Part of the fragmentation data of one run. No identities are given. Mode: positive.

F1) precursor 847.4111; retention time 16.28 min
269.1793, 8;
317.1375, 34;
355.1891, 36;
356.1912, 13;
359.1472, 22;
373.2003, 20;
391.2195, 6;
397.2041, 36;
415.2146, 100;
416.2177, 28;
433.2192, 18;
434.2238, 7;
829.4178, 39;
830.4183, 20

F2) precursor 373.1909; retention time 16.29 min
67.0543, 8;
81.0696, 3;
109.1016, 100;
110.1055, 8;
187.0771, 4;
203.0718, 4;
205.0869, 28;
206.0890, 3;
229.0888, 7;
243.1011, 4;
313.1797, 24;
314.1819, 6

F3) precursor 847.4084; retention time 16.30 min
295.1663, 9;
313.1834, 9;
317.1409, 24;
355.1932, 20;
359.1549, 12;
373.1959, 19;
397.2032, 25;
398.2094, 8;
415.2115, 100;
416.2154, 17;
433.2224, 21;
434.2277, 9;
829.4376, 20;
830.4291, 11

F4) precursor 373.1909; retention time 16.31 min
67.0546, 9;
109.1018, 100;
110.1046, 10;
159.0818, 4;
187.0767, 3;
205.0864, 29;
206.0917, 4;
217.0877, 4;
229.0867, 7;
243.1028, 3;
313.1801, 27;
314.1844, 7

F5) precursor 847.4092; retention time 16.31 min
317.1405, 17;
355.1894, 31;
356.1944, 10;
359.1552, 14;
360.1525, 9;
373.2036, 30;
397.2003, 41;
398.2122, 10;
415.2104, 100;
416.2150, 30;
417.2188, 10;
433.2242, 22;
829.3983, 42;
830.4380, 18

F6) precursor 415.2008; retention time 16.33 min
203.0696, 10;
213.1294, 17;
215.0723, 8;
227.1101, 6;
239.1050, 18;
243.1023, 8;
257.1159, 100;
258.1167, 21;
269.1912, 5;
295.1694, 18;
299.1314, 13;
313.1795, 12;
317.1420, 19;
318.1456, 6

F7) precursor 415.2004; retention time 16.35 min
123.1143, 6;
203.0730, 5;
213.1296, 14;
229.0835, 5;
239.1082, 10;
243.1059, 6;
245.1216, 6;
257.1165, 100;
258.1217, 16;
295.1720, 9;
299.1273, 9;
313.1782, 7;
317.1388, 20;
318.1402, 5

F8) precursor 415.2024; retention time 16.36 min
123.1182, 5;
171.0810, 5;
203.0695, 7;
213.1296, 25;
229.0853, 5;
239.1074, 16;
245.0811, 6;
257.1183, 100;
258.1197, 16;
295.1714, 14;
299.1292, 13;
313.1823, 10;
317.1396, 32;
318.1397, 7

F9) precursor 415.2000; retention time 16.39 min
123.1181, 5;
171.0805, 6;
213.1280, 17;
215.0677, 5;
239.1068, 14;
245.0915, 5;
257.1178, 100;
258.1187, 16;
295.1703, 15;
299.1264, 9;
313.1801, 9;
317.1402, 23;
318.1430, 6;
355.1912, 6

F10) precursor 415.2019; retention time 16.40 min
123.1165, 9;
177.0557, 8;
203.0698, 11;
213.1277, 32;
215.0702, 10;
239.1121, 12;
257.1194, 100;
258.1222, 22;
269.1928, 8;
271.1288, 8;
295.1679, 20;
313.1790, 18;
317.1348, 38;
355.1912, 8

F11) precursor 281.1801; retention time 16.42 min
95.0984, 43;
184.1026, 51;
211.1054, 55;
226.1477, 100;
239.1320, 44;
253.1581, 45

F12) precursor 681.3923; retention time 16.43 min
189.0795, 4;
203.0652, 5;
205.0865, 4;
257.1220, 4;
269.1902, 4;
275.1303, 9;
313.1774, 20;
331.1910, 100;
332.1826, 20;
349.2009, 25;
350.1947, 7;
351.2050, 4;
627.4184, 4;
645.3188, 4

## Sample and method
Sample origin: Eremophila glabra
Instrument: micrOTOF-Q II
Study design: Leaf extracts of 291 species and subspecies of the plant tribe Myoporeae, mainly Eremophila, were profiled by untargeted LC-MS/MS to build a molecular network of chemical diversity. Samples are grouped by phylogenetic clade, leaf traits, pollination, distribution and traditional use. Pooled QC samples are included.
This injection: setting: eremean; phylogenetic clade: h14; material: leaf extract
Study: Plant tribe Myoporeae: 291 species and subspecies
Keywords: Eremophila, Scrophulariaceae, Myoporeae, diterpenoid, serrulatane, viscidane
Accession: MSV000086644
